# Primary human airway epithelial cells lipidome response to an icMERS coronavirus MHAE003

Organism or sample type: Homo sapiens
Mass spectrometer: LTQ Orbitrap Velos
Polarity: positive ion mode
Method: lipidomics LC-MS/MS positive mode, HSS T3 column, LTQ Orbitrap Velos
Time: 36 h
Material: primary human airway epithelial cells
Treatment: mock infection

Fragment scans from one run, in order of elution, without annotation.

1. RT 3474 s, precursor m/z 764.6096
strong (>30%): 184.1712 390.3948
medium (5-30%): 185.1407 375.4484 391.0673 746.8308
weak (<5%): 186.1396 378.4453 387.4295 388.4425 402.4536 404.4560 463.5369 579.8256 581.7297 623.7684 721.7101 746.1489 747.7723

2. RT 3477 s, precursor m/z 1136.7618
strong (>30%): 1119.5703
medium (5-30%): 393.8377 441.4836 467.7598 525.6178 539.8276 551.1807 568.8608 573.6996 584.9080 630.9722 632.7777 644.7690 650.8995 653.0310 728.9626 764.5193 779.9520 811.1865 852.7783 869.7880 922.2695 924.0616 930.7407 974.9799 983.0798 1024.2865 1025.1770 1055.2765 1066.2054 1076.1942 1078.2041 1101.3197 1105.1218 1107.3180 1120.3257

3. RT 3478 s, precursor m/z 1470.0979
strong (>30%): 603.7231 604.7441 726.7414 727.7433 744.6758 745.8007
medium (5-30%): 364.3884 577.8093 629.8395 630.7544 724.8501 966.9874 968.0631
weak (<5%): 363.4064 578.8759 585.7656 586.7490 605.7635 628.9095 653.6969 718.8729 720.9526 721.9059 722.9178 723.8670 746.9623 747.8063 749.1386 749.8418 750.8593 752.8709 753.7781 770.7522 771.9491 1330.4133 1411.5614

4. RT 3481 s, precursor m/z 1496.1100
strong (>30%): 629.7528 726.8152 770.8539
medium (5-30%): 364.3531 603.7550 628.7654 720.7904 721.8310 744.7953 752.8827 769.7976 774.9342 775.9440 993.1165
weak (<5%): 390.4276 604.7769 611.8395 627.6293 630.4405 708.8043 722.9203 725.8034 734.8241 735.8674 746.9167 747.9115 748.9093 752.1498 762.9932 768.8596 776.9401 789.9713 958.1521 960.0315 967.1204 1436.5640

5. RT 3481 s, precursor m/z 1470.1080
strong (>30%): 184.0732
medium (5-30%): 125.0003 185.0768 186.0768 603.5350 1034.8373 1035.5461 1262.5869 1263.0298 1268.6031 1297.2898
weak (<5%): 96.0272 141.9763 181.9451 210.9096 245.2438 268.7206 269.7932 270.1531 273.8167 360.2224 436.2318 481.0338 533.1353 618.1324 756.9343 770.1706 834.0251 1217.4661 1300.9749

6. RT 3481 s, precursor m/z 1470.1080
strong (>30%): 603.7872 726.7046 744.7704
medium (5-30%): 363.4479 364.3591 720.9046 721.7755 722.8319 747.9353 748.8341 967.0649
weak (<5%): 577.8104 585.8093 627.6859 629.8862 700.7827 708.8597 723.8933 725.1154 734.8094 735.9869 737.8139 743.0472 745.6090 746.8342 749.8461 750.9625 752.8417 762.9926 770.8513 814.0244 834.1040 905.9326 933.1500

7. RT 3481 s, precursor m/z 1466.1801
strong (>30%): 720.8347 721.8185 744.8041 745.8184 746.8257
medium (5-30%): 722.7656 734.9152 735.8442 747.9602 758.8888 759.9297 760.8322 929.0232 929.9788 1407.6133
weak (<5%): 504.5491 676.8441 718.8909 719.8920 736.9267 807.0170 830.9001 832.0487 844.9130 845.9182 903.9978 905.0115 905.8928 928.0348 1013.1661 1406.5999

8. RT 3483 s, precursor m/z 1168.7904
strong (>30%): 584.7574 664.8844 827.1030 845.0000 848.2837 1007.0732 1125.0599 1151.2755
medium (5-30%): 322.3645 333.3503 396.7120 486.5285 510.6830 539.9448 585.9720 608.6591 677.7653 683.3446 790.9303 840.1556 869.1930 939.8621 948.9705 986.0221 989.1024 1021.0972 1057.2528

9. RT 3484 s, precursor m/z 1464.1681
strong (>30%): 720.8342 744.8262
medium (5-30%): 718.8198 719.8869 734.8428 745.8256 746.8477 758.8796 927.8829 1405.6086
weak (<5%): 504.5781 721.6991 732.8708 733.9692 759.7649 760.8615 903.9863 928.9374

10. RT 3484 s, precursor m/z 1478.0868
strong (>30%): 726.7209 752.7611
medium (5-30%): 363.4501 364.4362 585.7628 611.8153 718.8698 720.8428 732.9196 733.8665 734.8657 744.8141 745.7546 746.9011 758.8987 760.9142 949.0616 975.0535
weak (<5%): 389.4484 391.3826 486.4626 604.7594 708.9576 721.8486 747.8833 748.9166 751.2196 753.7229 759.8810 771.8112 841.9681 917.8063 928.0975 1337.5903 1419.7125 1423.5261

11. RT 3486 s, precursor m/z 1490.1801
strong (>30%): 744.8167 745.8368 746.8687
medium (5-30%): 720.8353 758.8784 759.8876 760.8355 770.8201 928.0299
weak (<5%): 719.9320 734.9210 747.9016 771.9081 784.9348 868.8774 903.9807 929.0186 929.9574 953.8926 1430.9371 1431.6227

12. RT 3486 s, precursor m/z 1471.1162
strong (>30%): 603.8689 604.8130 605.8606 606.8134 744.7305 745.8566 746.8750 748.0228
medium (5-30%): 324.7598 504.6024 528.6857 592.4548 629.8872 726.9965 727.8236 728.8339 729.6419 753.8958 770.9023 771.7067 801.8811 937.0583 968.0885 968.9989 1019.2721 1022.2400 1217.4365 1332.3843 1455.3312
weak (<5%): 588.9107 632.9319 710.2275 722.6429 730.2891 970.3556 1355.3452

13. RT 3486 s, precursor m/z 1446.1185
strong (>30%): 629.7355 770.7863
medium (5-30%): 364.3340 578.7313 603.6166 628.8991 676.7452 719.8633 720.8191 728.8693 769.9369 993.1278
weak (<5%): 535.8202 561.7438 562.5178 577.7624 586.7734 627.6284 630.7583 701.7637 702.9130 708.0604 718.9921 721.8906 723.8895 726.7954 727.8783 736.8962 744.8142 771.5367 774.9730 838.9008 941.8624 967.0211 1260.3608 1419.7228

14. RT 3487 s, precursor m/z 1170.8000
strong (>30%): 632.8043 665.8448 682.8818 684.9551 798.0498 831.7971 846.3027 1008.0139 1009.1343 1049.0889 1153.3667 1163.4818
medium (5-30%): 432.6717 453.2672 581.4208 588.6152 610.6008 616.0317 642.8387 652.6268 683.8171 705.7897 776.8969 787.7598 806.4846 810.9739 847.3527 882.1426 889.5555 970.0291 989.8412 1030.1802 1052.5851 1112.0663 1128.4020 1137.5878

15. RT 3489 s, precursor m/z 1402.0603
strong (>30%): 364.3782 676.7449 726.6909
medium (5-30%): 363.3504 535.6951 585.6958 708.7450 746.8441 898.9777 949.0800
weak (<5%): 392.4470 486.5154 586.7153 658.8763 675.1763 727.5670 744.9417 745.9646 833.3538 834.7789 1039.2736 1289.5101

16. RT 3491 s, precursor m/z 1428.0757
strong (>30%): 364.3942 702.7925 726.7896
medium (5-30%): 363.3782 390.4052 561.8527 585.7728 701.8334 752.8654 925.1171 949.2045 975.2853
weak (<5%): 340.1722 391.0436 543.8770 676.5078 684.8002 703.6689 708.9567 725.9310 727.4363 728.1242 924.1853 948.5902 974.3435 1378.8807 1410.5588

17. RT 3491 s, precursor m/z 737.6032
strong (>30%): 340.4228 481.4938 540.6082 662.7266
medium (5-30%): 316.3069 338.3609 422.4963
weak (<5%): 166.1278 184.1180 185.1345 284.2739 341.3055 380.4500 406.4043 482.4190 613.7641 663.6174 681.7556 694.7495 705.8044 718.9630 719.9192

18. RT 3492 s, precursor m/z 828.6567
strong (>30%): 643.7908 687.8673 770.7643
medium (5-30%): 184.1427 629.7826 707.7588 716.9392 769.9216 810.2711 810.9139 811.8400
weak (<5%): 185.1322 224.0607 339.0197 464.5666 503.5671 527.8081 561.9421 572.3656 587.6735 589.8230 603.7543 622.7507 644.7289 682.5719 730.6887 739.9977 740.9125 741.8605 767.7369 769.1611 771.8475 772.8850 779.9287 783.0398 785.1731

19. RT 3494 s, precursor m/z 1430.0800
strong (>30%): 364.3933 365.4138 702.8243 703.7407 704.7568 726.7352 727.7526 728.7839
medium (5-30%): 341.3978 363.3835 366.3116 390.4664 562.0952 562.7501 563.7019 585.7424 586.6943 752.9010 925.0970 926.1206 927.1204 950.0631 950.9255 976.1799
weak (<5%): 340.3988 676.8911 677.9431 684.9000 708.7563 710.7666 753.8282 754.8744 949.1146 975.0059 977.1647 1289.4813

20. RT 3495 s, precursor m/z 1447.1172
strong (>30%): 603.8141 604.7479 605.6635 744.7975 745.7068 746.7671
medium (5-30%): 339.3398 504.4744 561.8784 629.7979 630.8392 702.7040 703.8253 704.9530 770.9465 771.9543 773.0371 838.8252 863.8726 968.0957 969.2157 1211.1554 1307.3391 1390.3668
weak (<5%): 391.2853 406.3895 606.3309 607.2360 729.6683 808.7947 967.0209 995.1583 1098.5730 1164.0797 1430.5420 1435.1703

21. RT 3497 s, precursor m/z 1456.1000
strong (>30%): 390.4091 702.8093 703.7433 704.7170 752.7510 753.8091 754.7782
medium (5-30%): 363.3915 365.3719 391.4561 392.4397 562.8082 563.7443 611.8428 612.7245 613.9058 952.1376 953.0607 976.1095 977.1501 1003.2223
weak (<5%): 366.3693 486.4570 487.4505 561.8913 684.8618 701.9674 712.8881 720.8444 734.9019 735.8033 755.7253 860.0242 951.2827 975.1544 1002.2454

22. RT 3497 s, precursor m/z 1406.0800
strong (>30%): 702.7623 703.8463 704.7526
medium (5-30%): 365.4147 561.6949 562.6814 563.6987 685.9734 838.8673 839.9160 925.0822 926.1470 927.0710
weak (<5%): 314.3492 366.4465 427.4608 438.4971 462.4280 568.1141 684.8939 686.7905 747.7859 923.9005 952.2579 952.9982

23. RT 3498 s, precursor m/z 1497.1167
strong (>30%): 655.7949 656.8645 796.6562 797.7908
medium (5-30%): 504.5433 603.9001 604.7892 605.8673 606.8972 629.8690 630.8917 631.7792 702.8718 703.8027 744.7980 745.8868 746.8932 747.8847 749.7244 752.8585 753.8936 755.8756 773.0078 1019.0894 1020.1810 1480.7861
weak (<5%): 390.4616 726.7727 734.8457 752.0364 754.8495 774.0637 780.0273 794.8330 800.7827 867.9498

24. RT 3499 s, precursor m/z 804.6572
strong (>30%): 664.9071
medium (5-30%): 454.6804 606.7941 620.8318 663.9235 683.0291 746.7565 747.8931 760.9755 762.8541 787.9751
weak (<5%): 351.6889 360.4150 421.9316 439.7271 460.5499 467.5112 549.8090 613.8947 651.1208 666.0205 703.8470 704.7261 719.8805 722.1284 726.4288 744.8948 745.9474 750.2117 754.2557 769.2427 769.9703 772.0630 773.9764 788.8778 789.7592

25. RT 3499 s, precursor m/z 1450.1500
strong (>30%): 746.9823 748.9018
medium (5-30%): 504.5718 531.7705 582.5929 681.4152 704.8696 705.8403 706.8977 724.8879 746.0292 747.9415 772.9611 807.8976 813.7869 832.2214 930.0630 970.0422 971.1461 996.0754 1140.3260 1299.3931 1300.8395 1432.6248
weak (<5%): 463.3796 577.6124 604.8223 605.6687 702.9565 703.9600 732.8824 796.7096 813.0625 815.0544 1213.9082 1261.4525

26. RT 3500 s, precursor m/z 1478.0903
strong (>30%): 364.4433 720.8674 726.8429 727.9175 734.8822 746.8915 748.0762 752.9285 753.8734 754.8877 760.9850 778.8383 977.1526
medium (5-30%): 363.4086 391.3741 392.4062 487.5681 586.8810 611.8035 612.9399 637.9225 702.8743 719.1766 728.8168 732.8993 733.9290 735.8127 744.9358 746.0750 748.9995 761.8990 943.8772 975.2551 976.2563 1001.2188 1420.4141

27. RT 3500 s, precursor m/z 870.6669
strong (>30%): 685.9028 812.8694
medium (5-30%): 184.1888 309.3368 480.5634 615.0107 615.7987 684.8058 852.9617
weak (<5%): 246.2867 310.2686 504.4536 506.5522 562.9375 586.7619 597.8336 603.7454 604.7670 610.8508 630.0713 631.1596 633.6298 686.5864 708.8530 742.7571 757.9619 758.8761 782.6879 797.1473 808.0691 810.7693 812.1294 835.9789 839.0031 851.9167 853.7626

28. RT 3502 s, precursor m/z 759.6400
strong (>30%): 184.1292
medium (5-30%): 618.7487 741.9263
weak (<5%): 185.1420 617.7632 700.7159

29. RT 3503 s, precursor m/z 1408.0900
strong (>30%): 364.4440 365.3782 703.8859 704.8298 705.7732
medium (5-30%): 366.4136 561.7576 562.8752 563.7133 702.2895 703.0045 706.7617 840.0214 841.0317 926.2264 927.1472 928.2039 929.2302
weak (<5%): 439.4772 464.4753 564.9945 684.8656 685.7777 688.0217 707.4678 772.9286 797.0217 800.8749 801.9135 821.6030 823.9150 824.9146 839.1820 954.1697 1069.8264 1390.4465

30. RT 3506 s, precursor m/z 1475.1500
strong (>30%): 629.8684 630.7706 631.8373 632.8375 771.8318 772.7188 773.8540
medium (5-30%): 364.3974 563.8601 657.0806 702.6638 703.7593 704.8175 705.6797 745.8804 770.7692 862.7059 994.2272 995.2415 996.0367 1021.3539 1334.5674 1412.2748 1431.4408
weak (<5%): 361.4439 564.7900 605.8231 686.9725 731.2552 746.9277 747.6431 775.9163 854.6323 913.8286 1184.1765 1457.6422

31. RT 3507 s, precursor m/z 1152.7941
strong (>30%): 666.9768 990.9121 1094.1299
medium (5-30%): 299.2912 306.1884 570.6568 648.8196 756.9087 778.9031 786.7931 886.7126 989.8793 1134.9763
weak (<5%): 1091.0916

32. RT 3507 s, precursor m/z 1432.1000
strong (>30%): 339.3954 390.4758 702.9293 703.8365 704.8424 728.8040 729.7477 730.8466 952.1221 953.1295
medium (5-30%): 365.4257 391.3281 392.3304 562.7606 565.8542 587.7490 588.9391 589.8184 686.8965 705.7325 713.0898
weak (<5%): 310.9800 341.7385 393.3488 447.5166 561.7952 569.7053 701.1212 706.3575 711.0223 712.3013 731.4592 754.7533 773.0330 950.7523 1291.3822

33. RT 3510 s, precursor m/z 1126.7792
strong (>30%): 640.8575 965.0078 1109.2097
medium (5-30%): 388.7586 484.7910 486.5016 516.7828 622.9407 682.8121 781.6740 790.5717 803.0646 979.0508 1029.3542 1065.4055 1110.3265
weak (<5%): 267.8947

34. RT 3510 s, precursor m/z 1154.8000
strong (>30%): 594.8227 651.1084 667.9916 669.0316 812.9752 830.9067 975.0582 1137.7264
medium (5-30%): 507.3656 525.4637 577.4890 578.5365 666.8794 772.1544 872.8010 946.9320 957.0323 984.0029 1011.8329
weak (<5%): 492.7924 1081.6238

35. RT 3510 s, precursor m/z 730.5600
strong (>30%): 339.2890 340.2924 341.2950
medium (5-30%): 184.0731 390.2758 391.2793 392.2823
weak (<5%): 95.0854 97.1010 109.1014 121.1015 122.1049 135.1166 149.1325 265.2506 266.2570 292.2991 293.3030 294.3061 311.3144 465.3165 466.3162 712.5558

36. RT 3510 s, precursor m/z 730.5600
strong (>30%): 390.4040 391.3980
medium (5-30%): 339.4070 340.3945 341.3495 392.3733 711.7733 712.7896
weak (<5%): 184.1593 393.2845 561.7237 588.7806 589.7325

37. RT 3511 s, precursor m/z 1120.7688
strong (>30%): 485.8384 884.0651 1008.3729 1103.2671
medium (5-30%): 301.2934 311.2412 338.8323 363.2869 441.0137 507.4304 516.4455 522.6809 529.8239 534.8080 540.6119 561.7999 562.6038 573.5259 617.0181 634.9187 651.7565 659.8890 661.8911 668.8926 730.9047 784.5142 822.8596 837.7410 839.9574 913.4690 1067.2593 1075.5032 1089.2208 1104.0364 1104.6456 1105.3706

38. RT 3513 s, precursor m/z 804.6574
strong (>30%): 184.1599 605.7890 619.9344 663.8813 786.9548 787.9100
medium (5-30%): 163.1673 363.4427 411.6831 475.5479 504.7509 508.8255 529.9188 547.4106 565.5880 571.5212 593.6923 618.9501 620.8060 627.8226 635.7510 645.8777 648.8295 662.8950 682.6945 684.7733 716.9672 742.0214 743.7627 744.9476 746.2164 746.9030 748.7113 760.9170 769.0826 772.9655

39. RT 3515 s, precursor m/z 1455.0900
strong (>30%): 364.4065 390.3820 702.8119 703.8378 752.8597 753.8114
medium (5-30%): 561.7006 611.8528 612.7230 725.9437 726.8364 727.6123 729.9515 735.0373 752.2469 951.2163 952.1796 976.1978
weak (<5%): 462.4426 464.5424 486.5103 562.6421 582.6932 586.8943 588.8899 642.9388 685.8414 708.7181 710.6267 711.7952 729.1578 735.7644 754.7021 975.2675 1314.5223 1398.5143

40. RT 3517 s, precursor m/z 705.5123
strong (>30%): 184.1926 364.4444 365.4358 366.4367 367.4401 564.7650 565.7603 687.7731
medium (5-30%): 340.4191 368.4103 563.7066 648.8231 649.7584 650.7535 661.6133 688.7914
weak (<5%): 185.1782 343.6527 392.7520 449.5417 577.5267 607.8776 646.8311 647.7208 662.7079 687.1536 689.8448
